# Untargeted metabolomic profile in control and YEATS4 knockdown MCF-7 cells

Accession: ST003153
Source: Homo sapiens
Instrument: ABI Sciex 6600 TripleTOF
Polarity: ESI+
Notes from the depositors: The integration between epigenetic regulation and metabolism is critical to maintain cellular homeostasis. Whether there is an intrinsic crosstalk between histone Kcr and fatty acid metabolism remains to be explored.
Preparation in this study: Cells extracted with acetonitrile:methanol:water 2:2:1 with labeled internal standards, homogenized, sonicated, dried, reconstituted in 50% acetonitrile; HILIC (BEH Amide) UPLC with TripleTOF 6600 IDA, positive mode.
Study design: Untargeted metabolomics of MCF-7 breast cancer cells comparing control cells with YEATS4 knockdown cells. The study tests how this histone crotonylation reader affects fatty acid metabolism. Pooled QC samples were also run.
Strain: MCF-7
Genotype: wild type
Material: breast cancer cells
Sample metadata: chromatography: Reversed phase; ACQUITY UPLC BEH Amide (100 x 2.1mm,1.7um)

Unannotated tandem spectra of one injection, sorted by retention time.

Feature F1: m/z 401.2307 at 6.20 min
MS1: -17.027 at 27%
112.089 0.38, 116.076 0.31, 254.014 0.33, 265.981 0.28, 286.157 0.18, 304.167 0.30, 322.012 0.30, 340.024 0.81, 358.037 0.21, 401.229 1.00

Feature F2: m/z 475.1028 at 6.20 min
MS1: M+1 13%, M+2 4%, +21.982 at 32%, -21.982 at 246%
167.988 0.05, 185.991 0.02, 198.985 0.14, 242.026 0.02, 260.034 1.00, 401.226 0.04

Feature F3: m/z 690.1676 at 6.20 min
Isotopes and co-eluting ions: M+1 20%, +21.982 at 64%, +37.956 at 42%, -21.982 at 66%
198.977 0.03, 238.054 0.10, 260.037 1.00, 383.043 0.02, 414.031 0.03, 475.099 0.91, 497.081 0.08

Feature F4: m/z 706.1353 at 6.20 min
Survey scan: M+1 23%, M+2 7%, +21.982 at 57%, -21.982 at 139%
238.052 0.10, 254.034 0.07, 260.043 0.24, 276.014 0.31, 368.955 0.12, 430.010 0.35, 475.102 0.15, 491.071 1.00, 645.088 0.06, 706.131 0.20

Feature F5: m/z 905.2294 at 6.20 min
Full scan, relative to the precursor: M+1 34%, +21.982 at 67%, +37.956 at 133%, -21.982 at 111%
238.050 0.02, 276.019 0.02, 453.123 0.03, 475.102 0.46, 491.077 0.04, 629.112 0.03, 690.149 1.00, 706.143 0.02, 712.161 0.02, 905.218 0.15

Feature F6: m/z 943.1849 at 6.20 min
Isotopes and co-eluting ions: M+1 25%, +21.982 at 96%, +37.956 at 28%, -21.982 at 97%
475.102 0.02, 513.062 0.06, 667.064 0.03, 690.157 0.07, 728.121 1.00, 943.186 0.28

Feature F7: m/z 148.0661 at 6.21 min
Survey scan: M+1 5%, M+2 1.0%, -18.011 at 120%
41.041 0.11, 56.052 0.26, 84.048 1.00

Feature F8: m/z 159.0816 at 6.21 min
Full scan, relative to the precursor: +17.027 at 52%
56.050 0.23, 70.067 0.17, 84.047 1.00, 102.058 0.02

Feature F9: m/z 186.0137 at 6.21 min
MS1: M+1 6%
44.050 0.25, 56.966 0.75, 59.059 0.25, 67.982 1.00, 70.063 0.50, 96.011 1.00, 121.996 0.50, 127.009 0.50, 138.061 0.50, 140.007 0.75

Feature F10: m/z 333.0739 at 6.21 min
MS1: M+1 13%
121.996 0.04, 124.009 0.07, 140.005 0.22, 167.999 0.40, 186.014 1.00, 204.024 0.06, 251.042 0.03, 270.035 0.04, 297.047 0.03, 315.055 0.07

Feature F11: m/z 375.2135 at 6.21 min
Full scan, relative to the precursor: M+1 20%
60.046 0.12, 70.067 0.31, 112.092 0.15, 115.092 0.26, 116.073 0.38, 158.097 0.41, 175.123 0.55, 186.012 0.14, 245.130 0.33, 375.215 1.00

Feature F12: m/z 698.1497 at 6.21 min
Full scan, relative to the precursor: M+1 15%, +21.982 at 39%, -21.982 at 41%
60.052 0.11, 84.057 0.11, 104.112 0.11, 112.089 0.11, 195.014 0.22, 238.050 1.00, 340.177 0.22, 375.206 0.80, 483.087 0.33, 504.298 0.22

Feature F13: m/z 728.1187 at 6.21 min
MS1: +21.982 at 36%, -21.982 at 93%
238.054 0.33, 254.028 0.33, 260.028 0.16, 276.016 0.33, 451.996 0.16, 513.046 1.00, 544.949 0.16, 605.993 0.33, 667.050 0.68, 698.419 0.16

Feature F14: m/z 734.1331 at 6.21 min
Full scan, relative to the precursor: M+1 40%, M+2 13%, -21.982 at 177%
70.981 0.02, 104.917 0.02, 167.977 0.03, 176.988 0.02, 260.035 0.07, 497.078 0.26, 513.053 0.03, 673.081 0.08, 728.125 0.07, 734.133 1.00

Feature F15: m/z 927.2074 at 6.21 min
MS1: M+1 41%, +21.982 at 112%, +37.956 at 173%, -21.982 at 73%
136.069 0.06, 348.082 0.33, 439.110 0.23, 497.088 0.27, 651.078 0.06, 712.142 1.00, 786.186 0.14, 786.478 0.04, 927.203 0.41

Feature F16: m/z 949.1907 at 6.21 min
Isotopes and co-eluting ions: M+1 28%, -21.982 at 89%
497.081 0.02, 550.947 0.05, 612.021 0.02, 651.074 0.02, 712.135 0.05, 734.137 0.59, 888.129 0.05, 927.216 0.03, 946.249 0.03, 949.191 1.00

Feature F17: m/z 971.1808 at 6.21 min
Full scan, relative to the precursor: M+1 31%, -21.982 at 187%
166.994 0.01, 170.956 0.01, 362.855 0.02, 497.075 0.03, 513.043 0.02, 734.117 0.11, 824.144 0.06, 910.173 0.02, 949.182 0.07, 971.173 1.00

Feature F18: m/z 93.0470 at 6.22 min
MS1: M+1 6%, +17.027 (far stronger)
41.034 0.43, 42.921 0.43, 45.014 0.43, 47.036 0.43, 49.057 0.50, 50.984 0.43, 58.001 0.43, 63.941 0.50, 66.040 1.00, 88.867 0.50

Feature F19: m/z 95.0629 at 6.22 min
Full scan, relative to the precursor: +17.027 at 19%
41.040 0.33, 42.037 0.33, 45.945 0.29, 48.981 0.29, 54.037 0.67, 61.953 0.33, 68.051 1.00, 73.001 0.33, 82.943 0.33, 95.066 0.67

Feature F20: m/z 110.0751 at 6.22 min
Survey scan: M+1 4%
43.042 0.05, 54.036 0.05, 55.044 0.03, 56.050 1.00, 66.037 0.26, 81.048 0.18, 82.054 0.36, 83.062 0.80, 93.049 0.31, 110.073 0.08

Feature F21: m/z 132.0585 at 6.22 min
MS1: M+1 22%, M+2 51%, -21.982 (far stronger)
41.039 0.30, 43.029 0.19, 44.051 0.57, 56.051 0.19, 58.063 0.10, 62.928 0.10, 68.051 1.00, 83.066 0.10, 84.046 0.49, 86.062 0.52

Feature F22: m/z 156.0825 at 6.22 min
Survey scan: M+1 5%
56.050 0.08, 68.051 0.03, 81.048 0.07, 82.056 0.16, 83.063 0.67, 93.047 0.41, 95.063 0.07, 110.075 1.00

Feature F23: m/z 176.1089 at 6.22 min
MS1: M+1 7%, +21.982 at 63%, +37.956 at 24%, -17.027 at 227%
70.067 1.00, 83.060 0.03, 93.047 0.02, 110.075 0.07, 113.075 0.13

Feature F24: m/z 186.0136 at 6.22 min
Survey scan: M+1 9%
56.964 0.06, 67.984 0.04, 70.067 1.00, 74.024 0.04, 84.079 0.04, 96.015 0.06, 113.070 0.17, 114.060 0.06, 121.994 0.11, 127.007 0.06

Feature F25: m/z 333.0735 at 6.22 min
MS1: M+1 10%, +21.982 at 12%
121.992 0.06, 124.009 0.03, 140.005 0.14, 140.991 0.03, 168.001 0.31, 186.014 1.00, 204.024 0.05, 251.042 0.03, 297.050 0.03, 315.057 0.04

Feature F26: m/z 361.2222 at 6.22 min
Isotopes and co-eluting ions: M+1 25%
74.062 0.62, 84.083 1.00, 86.100 0.21, 129.108 0.47, 130.089 0.26, 134.063 0.21, 147.117 0.42, 186.012 0.42, 214.016 0.65, 248.173 0.26

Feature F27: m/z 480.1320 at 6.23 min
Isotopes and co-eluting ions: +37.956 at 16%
130.090 0.03, 140.005 0.03, 147.116 0.04, 148.060 0.03, 168.001 0.03, 186.010 0.29, 204.020 0.03, 297.042 0.08, 315.062 0.48, 333.071 1.00

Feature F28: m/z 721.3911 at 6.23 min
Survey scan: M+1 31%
186.016 0.01, 237.142 0.01, 297.050 0.01, 315.057 0.02, 333.063 0.02, 703.363 0.01, 719.161 0.01, 721.390 1.00

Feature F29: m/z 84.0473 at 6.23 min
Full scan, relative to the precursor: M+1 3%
40.020 0.02, 41.041 0.22, 42.036 0.18, 43.056 0.03, 44.015 0.06, 53.013 0.02, 55.021 0.09, 56.053 1.00, 57.035 0.02, 84.050 0.36

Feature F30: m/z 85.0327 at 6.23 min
40.028 0.07, 41.040 0.07, 42.035 1.00, 43.036 0.07, 44.012 0.07, 46.044 0.06, 55.019 0.07, 56.053 0.20, 57.054 0.27, 65.962 0.07
